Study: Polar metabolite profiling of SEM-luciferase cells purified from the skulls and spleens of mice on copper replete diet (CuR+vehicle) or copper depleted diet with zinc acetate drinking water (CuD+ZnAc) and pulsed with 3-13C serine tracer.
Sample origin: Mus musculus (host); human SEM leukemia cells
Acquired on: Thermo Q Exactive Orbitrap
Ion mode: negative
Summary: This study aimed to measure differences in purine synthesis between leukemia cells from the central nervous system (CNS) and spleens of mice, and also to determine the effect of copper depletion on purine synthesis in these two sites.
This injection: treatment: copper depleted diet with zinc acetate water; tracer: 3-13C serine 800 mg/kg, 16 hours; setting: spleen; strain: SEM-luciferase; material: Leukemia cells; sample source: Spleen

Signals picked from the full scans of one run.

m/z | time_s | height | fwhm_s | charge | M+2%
110.991 | 199 | 1.5e8 | 5 | - | -
303.975 | 199 | 7.2e7 | 106 | - | -
261.981 | 199 | 3.4e7 | 108 | - | -
198.990 | 199 | 2.0e7 | 106 | - | -
259.971 | 199 | 5.7e6 | 36 | - | -
232.986 | 199 | 4.2e6 | 69 | - | -
176.984 | 199 | 3.6e6 | 41 | - | -
814.921 | 199 | 3.3e6 | 28 | - | -
197.481 | 200 | 1.5e7 | 13 | - | -
199.983 | 200 | 1.4e7 | 107 | - | -
205.987 | 201 | 4.4e7 | 107 | - | -
230.982 | 201 | 1.3e7 | 104 | - | -
215.995 | 201 | 1.1e7 | 102 | - | -
277.976 | 201 | 1.0e7 | 106 | - | -
352.982 | 201 | 6.2e6 | 68 | - | -
262.989 | 201 | 3.8e6 | 13 | - | -
197.987 | 202 | 2.2e8 | 114 | - | -
138.020 | 202 | 3.3e7 | 47 | - | -
124.994 | 202 | 1.4e7 | 46 | - | -
201.992 | 202 | 9.4e6 | 104 | - | -
228.979 | 202 | 7.6e6 | 105 | - | -
123.995 | 202 | 6.2e6 | 41 | - | -
353.975 | 202 | 5.9e6 | 63 | - | -
139.986 | 202 | 5.7e6 | 87 | - | -
235.978 | 202 | 5.1e6 | 20 | - | -
172.023 | 204 | 1.5e7 | 101 | 1 | -
106.996 | 204 | 1.4e7 | 92 | - | -
123.986 | 204 | 5.0e6 | 24 | - | -
138.981 | 204 | 3.7e6 | 37 | - | -
245.982 | 205 | 2.4e7 | 106 | - | -
217.987 | 205 | 2.3e7 | 106 | 1 | -
171.988 | 205 | 1.2e7 | 106 | - | -
242.982 | 206 | 2.5e7 | 105 | - | -
212.018 | 206 | 4.2e6 | 94 | - | -
140.982 | 207 | 2.9e7 | 63 | - | -
203.995 | 207 | 1.2e7 | 102 | - | -
257.960 | 207 | 6.6e6 | 80 | - | -
394.924 | 207 | 4.0e6 | 11 | - | -
204.979 | 209 | 1.3e7 | 107 | - | -
394.758 | 209 | 4.1e6 | 7 | - | -
138.986 | 210 | 5.7e8 | 108 | - | -
234.970 | 210 | 7.8e6 | 53 | - | -
262.984 | 210 | 4.2e6 | 20 | - | -
230.990 | 212 | 3.0e7 | 102 | - | -
154.997 | 213 | 7.5e6 | 22 | - | -
94.996 | 213 | 3.3e6 | 68 | - | -
257.982 | 214 | 4.0e9 | 108 | 1 | 11
275.980 | 214 | 9.2e7 | 107 | - | -
232.974 | 214 | 5.7e7 | 106 | - | -
351.980 | 214 | 4.8e7 | 108 | - | -
139.990 | 214 | 4.0e7 | 104 | - | -
199.010 | 214 | 2.4e7 | 105 | - | -
305.971 | 214 | 7.1e6 | 105 | - | -
205.974 | 214 | 4.3e6 | 66 | - | -
151.981 | 215 | 1.0e7 | 29 | - | -
168.046 | 215 | 4.9e6 | 24 | - | -
174.002 | 216 | 4.6e6 | 24 | - | -
229.016 | 216 | 3.1e6 | 36 | - | -
138.989 | 217 | 9.5e6 | 7 | - | -
275.973 | 217 | 9.4e6 | 62 | - | -
234.985 | 217 | 6.8e6 | 95 | - | -
232.993 | 217 | 6.2e6 | 89 | - | -
174.984 | 217 | 6.0e6 | 24 | - | -
394.756 | 219 | 4.2e6 | 9 | - | -
189.980 | 219 | 3.7e6 | 40 | - | -
352.972 | 220 | 2.8e7 | 106 | - | -
170.995 | 220 | 1.7e7 | 104 | - | -
202.987 | 220 | 4.4e6 | 29 | - | -
246.985 | 220 | 3.9e6 | 102 | - | -
259.978 | 221 | 3.7e8 | 108 | - | -
350.976 | 221 | 3.1e8 | 108 | - | -
231.990 | 221 | 4.0e7 | 107 | - | -
233.982 | 221 | 3.9e7 | 108 | - | -
257.971 | 221 | 3.0e7 | 105 | - | -
213.992 | 221 | 1.9e7 | 105 | - | -
244.974 | 221 | 1.6e7 | 101 | - | -
225.997 | 221 | 5.0e6 | 82 | - | -
257.956 | 221 | 4.2e6 | 31 | - | -
139.023 | 221 | 4.1e6 | 49 | - | -
91.717 | 221 | 3.9e6 | 41 | - | -
200.018 | 222 | 3.3e7 | 107 | - | -
231.983 | 222 | 2.1e7 | 104 | - | -
301.012 | 223 | 1.0e7 | 102 | - | -
394.924 | 223 | 4.8e6 | 25 | - | -
306.986 | 224 | 7.3e8 | 106 | - | -
155.000 | 224 | 3.6e7 | 101 | - | -
87.885 | 224 | 2.7e7 | 46 | - | -
258.097 | 224 | 5.9e6 | 16 | - | -
226.010 | 225 | 5.2e6 | 10 | - | -
140.991 | 225 | 3.5e6 | 36 | - | -
197.983 | 225 | 3.5e6 | 18 | - | -
229.987 | 227 | 2.3e8 | 107 | - | -
189.992 | 227 | 7.6e6 | 95 | - | -
233.977 | 227 | 5.4e6 | 22 | - | -
258.012 | 227 | 3.9e6 | 9 | - | -
178.987 | 227 | 3.3e6 | 45 | - | -
306.968 | 229 | 7.3e6 | 76 | - | -
219.983 | 230 | 3.5e6 | 54 | - | -
87.884 | 231 | 1.8e7 | 37 | - | -
123.999 | 231 | 1.1e7 | 101 | - | -
